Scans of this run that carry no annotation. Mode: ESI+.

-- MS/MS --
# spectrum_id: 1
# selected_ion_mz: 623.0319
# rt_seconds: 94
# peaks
393.9693:2249
413.9756:1449
415.9720:1461
455.9865:2135
475.9929:2368
477.9887:3778
540.0053:10000
541.0090:1171
558.0164:3383
623.0312:9339

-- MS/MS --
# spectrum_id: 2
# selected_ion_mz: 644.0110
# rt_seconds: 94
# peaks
224.1059:478
231.0130:453
238.0779:564
333.2134:504
392.9519:555
400.1348:529
582.0169:794
602.0285:1170
603.0395:948
644.0120:10000

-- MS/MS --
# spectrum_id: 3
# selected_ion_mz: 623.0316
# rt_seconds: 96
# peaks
331.9530:1249
393.9698:2362
413.9760:1643
415.9719:1432
455.9877:2133
475.9929:2326
477.9891:4104
540.0062:10000
558.0162:3277
623.0317:9595

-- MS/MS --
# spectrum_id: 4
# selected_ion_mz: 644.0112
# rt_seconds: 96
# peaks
234.1033:578
289.9825:631
378.0267:631
540.0070:631
562.0241:578
602.0228:3689
603.0400:1005
617.9553:826
622.0574:631
644.0108:10000

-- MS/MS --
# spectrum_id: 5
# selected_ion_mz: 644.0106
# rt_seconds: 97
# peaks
247.9218:475
275.9156:497
333.2157:475
337.9808:534
387.9169:490
517.9983:482
602.0207:2544
603.0301:430
639.9677:556
644.0081:10000

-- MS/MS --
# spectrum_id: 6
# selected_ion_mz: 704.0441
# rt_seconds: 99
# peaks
128.9867:729
299.0512:966
371.1014:573
517.9935:770
602.0151:1032
603.0203:712
622.0278:1105
644.0110:10000
645.0181:1196
685.9821:745

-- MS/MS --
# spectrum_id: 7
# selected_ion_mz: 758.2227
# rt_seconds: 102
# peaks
167.0538:5576
225.0418:3342
239.0957:5020
240.0900:2732
299.0611:10000
300.0587:2177
355.0692:2559
359.0258:5156
360.0287:2433
415.0372:2498

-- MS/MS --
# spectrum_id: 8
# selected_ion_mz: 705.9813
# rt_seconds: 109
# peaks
158.9082:707
357.0679:1405
365.9079:784
602.0241:2400
622.0282:3469
644.0083:10000
645.0232:1912
646.0190:918
685.9732:707
705.9850:4492

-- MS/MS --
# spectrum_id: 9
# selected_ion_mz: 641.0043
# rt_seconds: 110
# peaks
220.0169:1343
355.2141:1436
429.0110:1343
455.0049:1620
474.1467:1459
555.2357:2338
602.0239:10000
603.0128:1875
604.0252:1968

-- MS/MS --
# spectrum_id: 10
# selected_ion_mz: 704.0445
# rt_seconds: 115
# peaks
352.9310:670
355.0700:670
582.0096:688
602.0219:2764
622.0212:786
622.0650:698
639.9861:834
644.0143:10000
645.0181:2095
646.0013:718

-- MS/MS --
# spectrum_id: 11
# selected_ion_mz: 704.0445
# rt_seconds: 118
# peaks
102.9731:646
223.0666:675
299.0619:560
356.0705:589
393.0340:617
602.0248:2010
644.0159:10000
645.0164:818
646.0420:553
685.9756:646

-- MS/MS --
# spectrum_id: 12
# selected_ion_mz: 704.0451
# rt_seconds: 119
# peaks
128.9856:516
209.0892:594
225.0397:625
392.9666:726
536.8708:484
582.0152:656
602.0194:4602
644.0144:10000
645.0217:711
685.9651:523

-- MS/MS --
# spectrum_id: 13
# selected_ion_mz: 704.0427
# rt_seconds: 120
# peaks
285.0133:719
299.0556:1041
355.0674:757
356.0754:895
359.0266:673
602.0242:3022
617.9687:750
622.0250:857
644.0106:10000
645.0186:1354

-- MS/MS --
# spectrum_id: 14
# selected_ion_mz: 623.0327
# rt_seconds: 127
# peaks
331.9524:1286
393.9695:2288
413.9753:1533
415.9712:1420
455.9864:2138
475.9929:2265
477.9878:3944
540.0053:10000
558.0159:3254
623.0316:9909

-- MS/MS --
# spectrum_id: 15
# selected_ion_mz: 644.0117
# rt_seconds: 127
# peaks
206.0765:724
223.0964:607
382.8127:636
413.2059:626
542.0104:597
583.0256:675
602.0273:1771
603.0306:930
622.0458:724
644.0079:10000

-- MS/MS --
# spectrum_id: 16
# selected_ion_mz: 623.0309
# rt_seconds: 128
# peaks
331.9534:1133
393.9692:2291
413.9761:1381
415.9710:1494
455.9866:2167
475.9938:2291
477.9890:3914
540.0066:10000
558.0175:3309
623.0340:9412

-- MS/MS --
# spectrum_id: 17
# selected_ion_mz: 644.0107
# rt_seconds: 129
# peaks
182.9552:598
316.1506:676
374.9276:781
394.9778:668
452.4616:772
518.0140:555
539.9944:737
582.0127:616
602.0248:3521
644.0095:10000

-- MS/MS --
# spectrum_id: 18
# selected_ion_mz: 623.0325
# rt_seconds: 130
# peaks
331.9534:1055
393.9694:1956
413.9756:1503
415.9716:1429
455.9866:1996
475.9926:2375
477.9885:3747
540.0050:10000
558.0157:3312
623.0317:9158

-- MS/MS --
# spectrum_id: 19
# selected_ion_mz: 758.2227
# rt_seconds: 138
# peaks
167.0515:4580
239.0942:3816
281.0500:1669
299.0599:10000
300.0623:3481
355.0698:3345
359.0275:7061
360.0303:1766
415.0331:2311
429.0868:2277

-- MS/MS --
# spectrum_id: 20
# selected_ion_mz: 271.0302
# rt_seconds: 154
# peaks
108.0421:10000
109.0444:713
110.0574:1370
116.0257:1223
120.0532:341
156.0088:6816
157.0119:512
177.9713:257
271.0300:298

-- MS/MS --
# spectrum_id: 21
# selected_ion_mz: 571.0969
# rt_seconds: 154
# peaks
226.0243:378
279.0880:295
293.0134:1379
301.0713:10000
302.0735:1477
303.0703:484

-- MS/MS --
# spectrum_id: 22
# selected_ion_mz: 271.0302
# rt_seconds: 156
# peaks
108.0419:10000
109.0448:776
110.0576:1141
116.0248:1080
120.0533:354
156.0091:6440
157.0119:451
177.9706:200

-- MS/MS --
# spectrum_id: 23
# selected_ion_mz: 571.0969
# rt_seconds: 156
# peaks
146.0704:212
226.0233:495
271.0312:280
293.0118:1865
301.0719:10000
302.0743:1313
303.0694:406
363.0039:298

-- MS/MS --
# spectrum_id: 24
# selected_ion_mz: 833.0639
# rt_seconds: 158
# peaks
167.0496:2109
239.0958:3623
293.0135:10000
294.0139:2339
299.0582:2646
300.0609:1783
355.0695:4199
356.0764:2473
359.0248:3193
622.0450:2368

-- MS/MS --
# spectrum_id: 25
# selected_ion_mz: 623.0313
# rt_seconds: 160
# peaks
331.9526:1388
393.9689:2231
413.9756:1472
415.9713:1372
455.9867:1980
475.9935:2189
477.9894:3866
540.0060:10000
558.0176:3612
623.0326:9828

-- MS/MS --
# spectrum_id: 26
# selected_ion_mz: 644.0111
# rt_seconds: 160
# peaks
154.0845:569
224.9138:578
251.0131:633
300.9159:670
517.9953:596
545.2446:679
583.0203:651
602.0274:3550
603.0196:945
644.0130:10000

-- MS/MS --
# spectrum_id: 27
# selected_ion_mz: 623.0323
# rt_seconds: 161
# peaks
393.9682:2041
413.9749:1564
415.9717:1248
455.9864:1849
475.9916:2154
477.9886:3762
540.0045:10000
541.0082:1126
558.0146:3303
623.0312:9324

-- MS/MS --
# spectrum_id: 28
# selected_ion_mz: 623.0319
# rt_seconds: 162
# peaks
393.9705:2262
413.9760:1530
415.9719:1370
455.9879:2106
475.9931:2270
477.9891:4001
540.0059:10000
541.0089:1261
558.0172:3415
623.0316:9648

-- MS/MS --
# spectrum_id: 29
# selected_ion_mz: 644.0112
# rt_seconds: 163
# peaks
181.0931:510
287.0868:454
312.1556:447
392.2248:475
402.0279:489
602.0199:1879
603.0245:706
604.0320:503
617.9904:643
644.0101:10000

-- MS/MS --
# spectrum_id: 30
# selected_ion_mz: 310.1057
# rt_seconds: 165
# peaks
182.0585:660
210.0529:3364
210.0900:2944
211.0561:452
228.0607:412
238.0842:10000
239.0882:2184
282.0746:9961
283.0789:1445
310.1059:5566

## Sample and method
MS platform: maXis
Sample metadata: run type: standard; extract: methanol (100%); material: standard mix: sulfamethazine, sulfamethizole, sulfachloropyridazine, sulfadimethoxine, amitriptyline, coumarin; method: C18 reversed phase LC, maXis Q-TOF, ESI positive
Data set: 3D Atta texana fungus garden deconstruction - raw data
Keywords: Atta texana, Fungus-growing Atta texana
